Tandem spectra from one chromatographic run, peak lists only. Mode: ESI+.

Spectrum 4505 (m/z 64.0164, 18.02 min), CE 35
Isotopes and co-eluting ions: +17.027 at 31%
56.617:94 59.187:86 64.019:100

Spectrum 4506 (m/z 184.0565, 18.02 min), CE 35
117.051:26 118.035:28 135.061:31 136.996:34 137.997:100 155.007:38 156.008:95 161.014:30 161.041:59 179.024:44

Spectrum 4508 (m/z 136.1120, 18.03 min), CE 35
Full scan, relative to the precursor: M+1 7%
121.089:2 136.112:100

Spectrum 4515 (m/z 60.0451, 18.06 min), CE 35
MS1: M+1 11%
60.045:100 60.058:24 60.064:71

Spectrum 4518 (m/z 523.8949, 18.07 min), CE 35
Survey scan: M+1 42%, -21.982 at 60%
57.022:32 61.976:35 82.118:33 154.168:39 249.145:42 272.962:100 386.896:48 420.070:42 471.331:39 518.194:42

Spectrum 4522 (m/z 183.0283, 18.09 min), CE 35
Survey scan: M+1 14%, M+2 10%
110.072:4 118.986:3 135.992:3 136.000:4 136.996:81 153.009:4 154.010:5 155.007:100 160.012:31 178.023:52

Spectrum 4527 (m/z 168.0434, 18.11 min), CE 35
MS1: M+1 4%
84.012:9 102.022:84 120.033:67 122.012:37 140.022:17 143.048:6 145.028:100 163.020:8 163.038:41 168.044:11

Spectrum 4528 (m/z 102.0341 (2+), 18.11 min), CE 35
56.966:46 60.958:100 67.511:10 74.061:18 74.097:11 76.516:10 79.018:46 88.024:32 97.008:38 120.024:12

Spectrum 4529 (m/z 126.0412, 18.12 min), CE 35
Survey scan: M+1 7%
85.051:19 100.025:14 101.025:57 102.022:100 103.026:59 119.036:39 120.014:16 120.033:82 121.015:67 121.036:44

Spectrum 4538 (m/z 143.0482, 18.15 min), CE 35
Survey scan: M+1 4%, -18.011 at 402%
60.958:13 95.050:19 97.008:26 102.022:13 118.035:14 120.024:100 120.033:19 136.046:24 137.998:31 138.034:20

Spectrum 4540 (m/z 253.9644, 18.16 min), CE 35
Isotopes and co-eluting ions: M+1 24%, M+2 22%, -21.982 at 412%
72.878:2 102.021:3 104.092:3 158.841:3 172.966:3 212.938:91 230.949:100 248.947:33 253.965:11

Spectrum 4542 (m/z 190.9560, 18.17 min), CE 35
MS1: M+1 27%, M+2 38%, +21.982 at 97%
53.999:5 61.918:5 63.921:4 69.090:4 118.878:5 146.997:5 148.112:9 150.910:5 190.956:100

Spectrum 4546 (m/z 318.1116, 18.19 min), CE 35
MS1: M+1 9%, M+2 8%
230.033:13 248.044:43 254.033:23 270.064:19 272.043:17 272.080:17 288.075:16 290.090:72 295.096:73 313.106:100

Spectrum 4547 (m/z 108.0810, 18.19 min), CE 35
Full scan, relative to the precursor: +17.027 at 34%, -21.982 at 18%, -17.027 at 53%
82.974:2 104.041:2 108.081:100

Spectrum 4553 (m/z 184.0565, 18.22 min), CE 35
117.051:37 135.062:32 136.045:29 136.996:33 137.997:98 155.007:42 156.008:100 161.013:34 161.041:47 179.024:44

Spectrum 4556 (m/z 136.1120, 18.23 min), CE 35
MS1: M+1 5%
121.089:2 136.112:100

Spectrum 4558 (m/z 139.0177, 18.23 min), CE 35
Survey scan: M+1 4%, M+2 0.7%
56.966:100 82.945:9 97.992:23 101.114:9 116.002:22 134.012:14

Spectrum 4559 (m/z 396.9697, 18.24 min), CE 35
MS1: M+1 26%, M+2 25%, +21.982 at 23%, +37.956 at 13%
192.989:100 204.035:45 211.000:56 216.005:66 221.977:36 234.015:35 239.021:41 326.887:55 364.306:38 370.897:54

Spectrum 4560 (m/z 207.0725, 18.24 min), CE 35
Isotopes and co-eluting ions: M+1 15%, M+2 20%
55.031:19 60.951:19 63.930:20 100.025:31 118.035:37 143.030:100 161.041:45 162.081:19 180.047:19 198.971:40

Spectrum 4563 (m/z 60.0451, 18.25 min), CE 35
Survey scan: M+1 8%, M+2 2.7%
60.045:100 60.058:23 60.064:66

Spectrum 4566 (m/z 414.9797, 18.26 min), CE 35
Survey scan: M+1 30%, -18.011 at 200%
119.086:100 153.058:30 153.104:27 158.093:28 226.921:30 251.981:94 290.773:30 344.885:61 377.306:28

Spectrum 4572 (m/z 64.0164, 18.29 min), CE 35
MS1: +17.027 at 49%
50.817:90 50.952:100 53.405:96 55.972:97 57.313:100 59.108:87 59.717:96 61.369:92 61.452:87 64.019:89

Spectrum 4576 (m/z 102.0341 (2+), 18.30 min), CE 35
56.966:42 60.958:100 67.511:11 74.061:20 74.097:14 76.516:8 79.018:59 88.024:37 97.008:45 120.024:11

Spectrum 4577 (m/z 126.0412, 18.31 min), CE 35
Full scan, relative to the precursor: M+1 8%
85.051:26 101.025:74 102.022:100 103.019:22 103.026:51 119.036:42 120.014:18 120.033:81 121.015:71 121.036:73

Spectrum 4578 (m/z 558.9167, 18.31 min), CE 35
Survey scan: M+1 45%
53.954:83 59.958:76 229.994:95 245.264:85 440.158:89 443.045:100

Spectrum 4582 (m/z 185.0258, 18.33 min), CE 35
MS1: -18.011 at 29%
56.934:10 118.052:12 119.036:11 120.058:10 138.994:80 155.007:21 156.008:16 157.004:100 162.010:37 180.020:69

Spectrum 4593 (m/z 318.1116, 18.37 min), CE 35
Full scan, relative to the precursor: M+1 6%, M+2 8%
248.044:47 254.033:22 270.064:21 272.044:14 272.079:14 288.074:17 290.090:70 295.096:81 313.106:100 318.111:15

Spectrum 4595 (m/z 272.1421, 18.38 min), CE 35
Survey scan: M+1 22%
83.092:40 86.000:48 100.111:56 156.014:47 202.888:52 266.923:86 266.958:100

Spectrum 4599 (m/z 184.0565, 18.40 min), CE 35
117.051:39 118.035:35 136.045:32 136.996:36 137.997:100 155.007:37 156.008:95 161.013:38 161.041:57 179.024:48

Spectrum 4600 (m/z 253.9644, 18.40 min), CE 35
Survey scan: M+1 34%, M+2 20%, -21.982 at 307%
78.963:3 110.141:3 212.938:92 230.021:3 230.949:100 248.946:38 253.964:12

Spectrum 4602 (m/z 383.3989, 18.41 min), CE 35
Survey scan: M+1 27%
243.091:27 248.947:35 266.958:100 267.958:43 282.935:49 289.926:35 290.924:34 307.938:26 358.187:28 373.812:29

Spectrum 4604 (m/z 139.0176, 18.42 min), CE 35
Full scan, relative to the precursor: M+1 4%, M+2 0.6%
56.966:100 79.933:7 97.992:13 116.002:22 134.012:13

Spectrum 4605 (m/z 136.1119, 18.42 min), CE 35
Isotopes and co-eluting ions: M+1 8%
121.089:2 136.112:100

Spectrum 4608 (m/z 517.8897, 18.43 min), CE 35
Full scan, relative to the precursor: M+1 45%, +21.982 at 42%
79.097:72 116.071:73 151.888:73 160.187:76 226.947:82 254.008:85 266.957:92 343.338:100 384.394:79

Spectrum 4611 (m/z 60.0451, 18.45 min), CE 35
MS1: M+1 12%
60.045:100 60.058:22 60.064:65

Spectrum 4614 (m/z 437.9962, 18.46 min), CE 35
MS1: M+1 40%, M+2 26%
52.973:17 79.055:19 226.926:18 274.960:100 302.025:18 305.904:18 335.062:19 402.220:17 403.173:19

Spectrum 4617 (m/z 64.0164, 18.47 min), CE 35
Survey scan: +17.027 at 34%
50.924:81 52.157:82 55.276:91 64.019:100

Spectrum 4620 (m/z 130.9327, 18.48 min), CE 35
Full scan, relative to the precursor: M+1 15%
75.056:10 90.981:9 107.107:9 107.951:11 130.933:100

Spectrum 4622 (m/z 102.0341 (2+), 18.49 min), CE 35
56.966:36 60.958:100 67.511:9 74.061:17 74.097:7 76.516:10 79.018:38 88.024:20 97.008:44 120.024:8

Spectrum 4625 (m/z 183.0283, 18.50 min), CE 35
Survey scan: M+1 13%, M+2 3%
110.071:3 118.986:4 135.991:3 136.000:4 136.996:77 154.010:5 155.007:100 160.012:30 178.023:46 183.028:3

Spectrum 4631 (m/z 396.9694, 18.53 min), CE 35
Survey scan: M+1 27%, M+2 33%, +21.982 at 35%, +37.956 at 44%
192.989:91 204.070:29 210.999:35 216.005:63 234.016:32 239.021:35 326.887:100 370.875:32 370.898:59 379.452:35

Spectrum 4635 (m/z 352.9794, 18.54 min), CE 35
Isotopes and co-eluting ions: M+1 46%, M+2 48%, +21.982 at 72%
51.972:17 103.991:16 126.951:18 192.989:100 210.999:86 216.006:77 234.016:72 239.021:38 271.080:19 326.886:46

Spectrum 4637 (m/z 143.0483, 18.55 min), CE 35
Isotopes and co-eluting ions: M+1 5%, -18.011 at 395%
60.958:18 95.049:13 97.008:15 102.022:16 118.035:16 120.024:100 120.032:13 136.045:18 137.998:28 138.034:15

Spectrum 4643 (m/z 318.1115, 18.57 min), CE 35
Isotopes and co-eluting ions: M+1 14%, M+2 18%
248.044:48 254.033:18 270.064:18 272.043:15 272.080:18 288.075:18 290.090:72 295.096:67 313.106:100 318.112:15

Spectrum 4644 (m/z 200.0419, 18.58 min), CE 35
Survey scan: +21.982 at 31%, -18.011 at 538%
132.966:25 136.000:44 150.977:47 152.974:30 154.010:55 159.016:59 176.952:33 176.981:21 177.026:100 194.987:70

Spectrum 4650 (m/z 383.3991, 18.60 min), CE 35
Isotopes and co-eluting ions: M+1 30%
57.017:24 61.956:23 119.893:23 226.937:29 245.785:22 248.946:38 266.958:100 290.925:33 303.752:25

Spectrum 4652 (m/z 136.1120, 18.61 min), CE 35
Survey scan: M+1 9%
121.089:2 136.112:100

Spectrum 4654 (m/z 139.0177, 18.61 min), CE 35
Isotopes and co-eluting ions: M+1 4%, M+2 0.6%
56.966:100 57.049:7 59.967:8 97.992:15 106.923:9 111.876:9 116.002:25 134.012:20

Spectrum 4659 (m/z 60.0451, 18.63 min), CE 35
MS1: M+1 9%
60.045:100 60.058:21 60.064:58

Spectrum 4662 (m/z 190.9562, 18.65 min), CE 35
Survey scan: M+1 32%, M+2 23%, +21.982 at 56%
51.951:5 108.904:7 127.129:4 190.956:100

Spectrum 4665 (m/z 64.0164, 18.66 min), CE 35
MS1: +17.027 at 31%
57.085:98 59.553:100

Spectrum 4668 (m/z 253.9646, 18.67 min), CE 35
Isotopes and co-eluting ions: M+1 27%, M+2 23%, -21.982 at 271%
86.901:3 147.910:3 212.938:93 226.885:3 230.949:100 248.947:37 253.964:14

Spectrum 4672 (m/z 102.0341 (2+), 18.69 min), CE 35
56.966:38 60.958:100 67.511:15 74.061:23 74.097:11 79.018:61 88.024:32 90.526:9 97.008:53 120.024:16

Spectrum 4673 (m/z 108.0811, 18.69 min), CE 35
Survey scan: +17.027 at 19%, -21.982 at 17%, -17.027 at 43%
64.080:2 100.898:2 108.081:100

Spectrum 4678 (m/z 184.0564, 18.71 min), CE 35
117.051:38 118.035:27 135.062:34 136.996:34 137.997:81 155.007:39 156.008:100 161.014:42 161.041:55 179.024:50

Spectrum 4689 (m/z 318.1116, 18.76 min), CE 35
230.033:16 248.044:52 254.033:24 270.065:19 272.044:16 272.080:20 288.075:20 290.090:87 295.096:73 313.106:100

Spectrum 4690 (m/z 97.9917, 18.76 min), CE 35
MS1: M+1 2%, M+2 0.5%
56.966:100

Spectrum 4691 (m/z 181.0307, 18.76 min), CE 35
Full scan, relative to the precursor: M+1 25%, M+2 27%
116.989:5 134.999:83 153.009:100 158.015:30 176.025:49 181.031:2

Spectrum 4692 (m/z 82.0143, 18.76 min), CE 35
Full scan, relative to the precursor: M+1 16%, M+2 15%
56.966:5 58.998:3 62.025:4 71.030:100 77.009:8 80.035:25 82.014:6

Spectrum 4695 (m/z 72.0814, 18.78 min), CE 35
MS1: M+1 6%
55.055:20 56.050:1 57.058:7 72.081:100

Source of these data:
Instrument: Q Exactive
Run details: method: HILIC positive mode DDA; run type: blank
Project: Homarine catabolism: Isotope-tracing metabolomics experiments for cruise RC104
